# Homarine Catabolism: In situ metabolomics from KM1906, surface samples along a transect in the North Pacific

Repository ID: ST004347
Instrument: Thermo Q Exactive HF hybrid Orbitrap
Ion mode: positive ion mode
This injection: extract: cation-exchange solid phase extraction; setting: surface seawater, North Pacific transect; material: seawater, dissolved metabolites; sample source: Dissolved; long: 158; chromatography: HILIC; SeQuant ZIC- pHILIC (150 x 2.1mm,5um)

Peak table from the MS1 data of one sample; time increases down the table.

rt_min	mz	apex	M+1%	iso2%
5.19	143.083	6.1e4	-	-
5.19	134.090	3.0e4	-	-
5.19	340.349	2.2e4	-	-
5.19	188.128	2.0e4	-	-
5.19	385.976	1.9e4	-	-
5.19	186.113	1.6e4	-	-
5.21	120.056	3.8e4	-	-
5.21	96.056	3.1e4	-	-
5.21	157.170	1.7e4	-	-
5.21	227.212	1.5e4	-	-
5.22	148.994	4.1e4	-	-
5.22	357.099	2.9e4	-	-
5.22	343.155	2.0e4	-	-
5.22	160.097	1.7e4	-	-
5.24	273.254	2.0e4	-	-
5.24	239.150	1.4e4	-	-
5.25	265.178	1.6e4	-	-
5.25	158.081	1.5e4	-	-
5.25	228.123	1.5e4	-	-
5.27	154.087	1.8e4	-	-
5.27	251.223	1.6e4	-	-
5.28	416.374	2.0e4	-	-
5.28	120.081	1.6e4	-	-
5.28	98.090	1.6e4	-	-
5.30	319.055	5.0e4	-	-
5.30	126.128	1.8e4	-	-
5.30	208.181	1.6e4	-	-
5.30	264.160	1.6e4	-	-
5.30	153.128	1.5e4	-	-
5.30	663.455	1.4e4	-	-
5.31	136.994	5.8e4	-	-
5.31	170.118	2.0e4	-	-
5.31	262.238	2.0e4	-	-
5.31	160.023	2.0e4	-	-
5.31	239.128	1.7e4	-	-
5.31	399.395	1.7e4	-	-
5.31	460.270	1.7e4	-	-
5.33	425.267	2.3e4	-	-
5.33	243.207	2.1e4	-	-
5.33	493.328	2.0e4	-	-
5.33	123.056	1.9e4	-	-
5.33	709.516	1.9e4	-	-
5.33	65.027	1.5e4	-	-
5.33	230.065	1.4e4	-	-
5.35	134.090	6.1e4	-	-
5.35	136.102	2.3e4	-	-
5.35	105.070	1.5e4	-	-
5.36	133.084	4.2e4	-	-
5.36	209.013	2.3e4	-	-
5.36	97.051	2.1e4	-	-
5.36	124.112	1.5e4	-	-
5.38	98.091	4.8e4	-	-
5.38	126.066	1.9e4	-	-
5.38	209.154	1.9e4	-	-
5.38	84.045	1.7e4	-	-
5.38	141.510	1.6e4	-	-
5.39	127.051	3.3e4	-	-
5.39	106.053	3.0e4	-	-
5.39	84.081	2.0e4	-	-
5.39	150.128	1.9e4	-	-
5.39	485.866	1.9e4	-	-
5.39	382.131	1.8e4	-	-
5.39	428.276	1.7e4	-	-
5.39	181.014	1.7e4	-	-
5.39	115.076	1.5e4	-	-
5.41	343.155	2.6e4	-	-
5.41	77.039	2.6e4	-	-
5.41	193.095	2.1e4	-	-
5.42	95.019	1.6e4	-	-
5.45	182.109	5.4e4	-	-
5.45	136.051	2.8e4	-	-
5.45	143.107	1.9e4	-	-
5.47	98.091	5.5e4	-	-
5.47	432.239	1.9e4	-	-
5.47	226.211	1.8e4	-	-
5.48	141.510	2.2e4	-	-
5.48	137.108	1.7e4	-	-
5.50	132.066	3.3e4	-	-
5.50	147.081	2.6e4	-	-
5.50	475.298	2.1e4	-	-
5.50	174.113	2.1e4	-	-
5.50	416.374	1.7e4	-	-
5.50	183.186	1.7e4	-	-
5.51	399.110	3.8e4	-	-
5.53	60.065	6.4e4	-	-
5.53	680.481	3.4e4	-	-
5.53	213.094	2.2e4	-	-
5.53	218.212	2.0e4	-	-
5.53	227.201	1.8e4	-	-
5.53	275.176	1.6e4	-	-
5.54	227.324	3.0e4	-	-
5.54	84.058	2.9e4	-	-
5.54	116.127	2.8e4	-	-
5.54	120.081	2.6e4	-	-
5.54	306.181	1.5e4	-	-
5.56	98.091	6.4e4	-	-
5.56	360.181	3.0e4	-	-
5.56	225.066	2.1e4	-	-
5.56	275.278	1.9e4	-	-
5.56	136.112	1.7e4	-	-
5.56	213.114	1.7e4	-	-
5.56	358.234	1.7e4	-	-
5.56	316.189	1.6e4	-	-
5.57	151.092	3.8e4	-	-
5.57	198.128	2.9e4	-	-
5.57	141.510	2.3e4	-	-
5.57	401.888	2.2e4	-	-
5.57	97.992	1.9e4	-	-
5.57	438.379	1.6e4	-	-
5.57	104.108	1.4e4	-	-
5.59	161.096	6.1e4	-	-
5.59	180.096	5.0e4	-	-
5.59	151.097	2.6e4	-	-
5.59	144.081	2.5e4	-	-
5.59	243.055	1.8e4	-	-
5.59	166.080	1.5e4	-	-
5.60	226.160	4.9e4	-	-
5.62	189.114	4.8e4	-	-
5.62	288.290	3.8e4	-	-
5.62	399.892	1.9e4	-	-
5.63	157.170	1.6e4	-	-
5.65	144.084	6.0e4	-	-
5.65	424.264	5.2e4	-	-
5.65	388.212	2.5e4	-	-
5.65	191.111	2.5e4	-	-
5.65	78.035	2.4e4	-	-
5.65	105.070	1.8e4	-	-
5.66	115.076	2.1e4	-	-
5.70	207.018	6.2e4	-	-
5.70	200.134	4.2e4	-	-
5.70	119.061	3.9e4	-	-
5.70	302.306	1.7e4	-	-
5.71	140.640	2.6e4	-	-
5.71	246.243	2.4e4	-	-
5.71	113.060	2.0e4	-	-
5.73	220.134	5.7e4	-	-
5.73	493.328	2.3e4	-	-
5.73	343.155	2.2e4	-	-
5.74	314.147	3.2e4	-	-
5.74	227.321	3.1e4	-	-
5.74	156.991	2.5e4	-	-
5.74	552.872	2.1e4	-	-
5.76	125.082	2.4e4	-	-
5.76	60.058	2.2e4	-	-
5.76	126.092	2.1e4	-	-
5.76	139.112	1.8e4	-	-
5.77	289.249	3.1e4	-	-
5.77	199.049	2.3e4	-	-
5.77	151.097	2.3e4	-	-
5.77	78.035	2.2e4	-	-
5.77	101.080	1.7e4	-	-
5.77	181.015	1.6e4	-	-
5.79	109.065	1.5e4	-	-
5.80	144.087	2.6e4	-	-
5.80	209.013	2.3e4	-	-
5.80	456.884	2.0e4	-	-
5.80	216.067	2.0e4	-	-
5.80	243.207	1.9e4	-	-
5.80	113.079	1.8e4	-	-
5.80	63.064	1.7e4	-	-
5.82	114.067	2.3e4	-	-
5.82	146.067	1.7e4	-	-
5.82	227.212	1.6e4	-	-
5.82	175.072	1.4e4	-	-
5.83	101.060	2.0e4	-	-
5.83	98.061	1.8e4	-	-
5.83	84.081	1.7e4	-	-
5.83	239.149	1.6e4	-	-
5.83	170.118	1.6e4	-	-
5.85	131.082	2.3e4	-	-
5.85	114.105	2.1e4	-	-
5.85	425.268	1.9e4	-	-
5.85	100.040	1.8e4	-	-
5.85	209.154	1.6e4	-	-
5.85	156.102	1.4e4	-	-
5.85	240.919	1.4e4	-	-
5.85	126.066	1.4e4	-	-
5.86	166.087	2.8e4	-	-
5.86	286.213	2.8e4	-	-
5.86	264.160	2.7e4	-	-
5.86	127.125	2.3e4	-	-
5.86	230.085	1.8e4	-	-
5.86	275.278	1.8e4	-	-
5.86	208.191	1.7e4	-	-
5.86	123.056	1.5e4	-	-
5.86	168.123	1.5e4	-	-
5.88	339.088	2.2e4	-	-
5.88	475.298	2.1e4	-	-
5.88	115.076	1.9e4	-	-
5.88	121.102	1.7e4	-	-
5.88	157.170	1.5e4	-	-
5.88	132.122	1.5e4	-	-
5.89	140.068	5.7e4	-	-
5.89	398.375	1.9e4	-	-
5.89	158.097	1.9e4	-	-
5.89	284.295	1.8e4	-	-
5.89	82.066	1.7e4	-	-
5.89	399.347	1.6e4	-	-
5.89	95.019	1.6e4	-	-
5.89	197.129	1.6e4	-	-
5.91	366.374	1.7e4	-	-
5.92	212.165	2.1e4	-	-
5.92	208.170	1.9e4	-	-
5.92	104.037	1.7e4	-	-
5.92	234.134	1.6e4	-	-
5.92	355.935	1.6e4	-	-
5.92	218.101	1.5e4	-	-
5.92	359.054	1.4e4	-	-
5.94	316.285	1.9e4	-	-
5.94	278.212	1.8e4	-	-
5.94	350.327	1.8e4	-	-
5.94	230.065	1.7e4	-	-
5.94	97.051	1.4e4	-	-
5.96	102.067	2.8e4	-	-
5.96	218.212	2.0e4	-	-
5.96	128.071	1.9e4	-	-
5.96	160.023	1.5e4	-	-
5.97	98.091	2.2e4	-	-
5.97	121.072	1.8e4	-	-
5.97	432.239	1.7e4	-	-
5.97	104.108	1.6e4	-	-
5.97	126.128	1.6e4	-	-
5.97	143.107	1.5e4	-	-
5.97	65.027	1.5e4	-	-
5.99	173.130	3.1e4	-	-
5.99	382.878	1.9e4	-	-
5.99	438.380	1.9e4	-	-
5.99	141.984	1.9e4	-	-
5.99	181.015	1.7e4	-	-
6.00	195.027	6.6e4	-	-
6.00	371.327	1.7e4	-	-
6.00	62.044	1.6e4	-	-
6.02	202.144	1.4e4	-	-
6.03	239.129	2.0e4	-	-
6.03	160.133	2.0e4	-	-
6.03	246.243	1.7e4	-	-
6.03	243.055	1.4e4	-	-
6.03	297.042	1.4e4	-	-
6.06	117.066	1.7e4	-	-
6.08	182.118	1.5e4	-	-
6.08	262.238	1.5e4	-	-
6.08	88.022	1.4e4	-	-
6.09	175.140	1.7e4	-	-
6.11	180.982	1.8e4	-	-
6.11	148.040	1.5e4	-	-
6.11	322.911	1.5e4	-	-
6.13	352.048	1.6e4	-	-
6.14	136.076	1.5e4	-	-
6.14	230.175	1.5e4	-	-
6.16	416.374	1.8e4	-	-
6.16	273.254	1.8e4	-	-
6.17	70.041	2.2e4	-	-
6.17	456.884	1.9e4	-	-
6.17	152.128	1.9e4	-	-
6.17	150.128	1.9e4	-	-
6.17	134.097	1.7e4	-	-
6.17	181.015	1.7e4	-	-
6.17	154.123	1.4e4	-	-
6.19	96.056	6.7e4	-	-
6.19	97.040	6.2e4	-	-
6.19	120.056	4.6e4	-	-
6.19	111.056	4.2e4	-	-
6.19	110.072	4.0e4	-	-
6.19	107.061	4.0e4	-	-
6.19	85.052	3.7e4	-	-
6.19	122.072	2.0e4	-	-
6.19	139.112	2.0e4	-	-
6.19	312.229	1.9e4	-	-
6.19	200.968	1.9e4	-	-
6.19	105.070	1.7e4	-	-
6.19	208.181	1.6e4	-	-
6.20	140.959	4.9e4	-	-
6.20	262.144	2.8e4	-	-
6.20	144.081	2.2e4	-	-
6.20	338.057	2.2e4	-	-
6.20	460.270	1.6e4	-	-
6.22	123.056	3.2e4	-	-
6.22	163.050	3.0e4	-	-
6.22	84.081	1.7e4	-	-
6.22	156.102	1.6e4	-	-
6.24	124.040	1.8e4	-	-
6.24	82.066	1.6e4	-	-
6.24	243.055	1.6e4	-	-
6.24	240.171	1.6e4	-	-
6.25	106.066	2.3e4	-	-
6.25	122.060	1.8e4	-	-
6.25	108.045	1.7e4	-	-
6.25	663.455	1.6e4	-	-
6.25	284.295	1.6e4	-	-
6.27	125.091	5.4e4	-	-
6.27	180.102	1.7e4	-	-
6.27	73.040	1.7e4	-	-
6.27	327.079	1.5e4	-	-
6.27	202.217	1.5e4	-	-
6.27	482.406	1.4e4	-	-
6.27	319.055	1.4e4	-	-
6.28	234.134	1.7e4	-	-
6.28	113.046	1.7e4	-	-
6.30	343.296	5.2e4	-	-
6.30	77.039	2.6e4	-	-
6.30	194.998	1.6e4	-	-
6.30	358.234	1.6e4	-	-
6.31	225.135	2.5e4	-	-
6.31	227.317	1.7e4	-	-
6.31	355.935	1.5e4	-	-
6.31	278.203	1.5e4	-	-
6.31	208.191	1.4e4	-	-
6.33	273.254	1.7e4	-	-
6.33	258.279	1.6e4	-	-
6.36	212.165	1.6e4	-	-
6.38	416.374	1.4e4	-	-
6.38	164.971	1.4e4	-	-
6.38	172.133	1.4e4	-	-
6.39	242.223	2.4e4	-	-
6.39	113.060	1.4e4	-	-
6.41	240.143	6.5e4	-	-
6.41	127.112	1.6e4	-	-
6.41	134.097	1.4e4	-	-
6.42	256.166	3.1e4	-	-
6.42	304.285	1.5e4	-	-
6.42	128.071	1.4e4	-	-
6.44	225.033	1.6e4	-	-
6.44	142.086	1.6e4	-	-
6.45	136.112	1.7e4	-	-
6.45	209.154	1.6e4	-	-
6.45	183.102	1.4e4	-	-
6.47	227.314	1.7e4	-	-
6.47	143.107	1.5e4	-	-
6.47	88.022	1.5e4	-	-
6.47	240.171	1.4e4	-	-
6.48	140.082	2.1e4	-	-
6.48	213.114	1.6e4	-	-
6.50	382.131	1.9e4	-	-
6.50	211.097	1.5e4	-	-
6.50	188.032	1.5e4	-	-
6.52	124.040	1.6e4	-	-
6.53	315.301	4.4e4	-	-
6.53	208.181	1.6e4	-	-
6.53	358.234	1.5e4	-	-
6.53	337.330	1.5e4	-	-
6.55	114.067	2.0e4	-	-
6.55	319.055	1.7e4	-	-
6.55	95.019	1.6e4	-	-
6.55	73.040	1.4e4	-	-
6.56	109.065	1.5e4	-	-
6.58	138.092	2.0e4	-	-
6.58	239.128	1.9e4	-	-
6.58	493.328	1.8e4	-	-
6.58	122.072	1.7e4	-	-
6.58	275.176	1.5e4	-	-
6.58	192.138	1.5e4	-	-
6.60	425.267	1.7e4	-	-
6.60	80.949	1.6e4	-	-
6.60	445.165	1.6e4	-	-
6.60	111.081	1.4e4	-	-
6.61	240.233	1.5e4	-	-
6.61	128.071	1.5e4	-	-
6.61	136.062	1.5e4	-	-
6.63	137.046	5.7e4	-	-
6.63	142.080	4.2e4	-	-
6.63	183.150	1.7e4	-	-
6.63	216.160	1.5e4	-	-
6.64	338.057	1.6e4	-	-
6.64	334.311	1.5e4	-	-
6.66	432.239	1.7e4	-	-
6.66	188.948	1.4e4	-	-
6.67	428.276	1.6e4	-	-
6.67	438.380	1.6e4	-	-
6.67	456.884	1.4e4	-	-
6.69	158.137	2.1e4	-	-
6.69	196.081	1.4e4	-	-
6.69	275.278	1.4e4	-	-
6.71	304.249	2.1e4	-	-
6.71	181.015	1.6e4	-	-
6.72	202.217	1.4e4	-	-
6.74	230.065	1.4e4	-	-
6.77	120.056	1.5e4	-	-
6.77	339.088	1.4e4	-	-
6.79	144.102	3.8e4	-	-
6.79	340.349	2.1e4	-	-
6.82	198.113	1.6e4	-	-
6.83	269.057	3.0e4	-	-
6.85	113.060	1.7e4	-	-
6.85	160.097	1.5e4	-	-
6.85	105.070	1.5e4	-	-
6.86	118.052	3.6e4	-	-
6.88	164.067	1.4e4	-	-
6.91	89.060	1.8e4	-	-
6.92	285.974	2.5e4	-	-
6.92	125.096	1.8e4	-	-
6.92	432.239	1.6e4	-	-
6.92	168.123	1.4e4	-	-
6.92	164.982	1.4e4	-	-
6.94	355.935	1.6e4	-	-
6.94	114.105	1.5e4	-	-
6.96	457.069	3.1e4	-	-
6.96	106.066	2.8e4	-	-
6.96	84.081	2.6e4	-	-
6.96	134.097	2.3e4	-	-
6.96	162.113	2.2e4	-	-
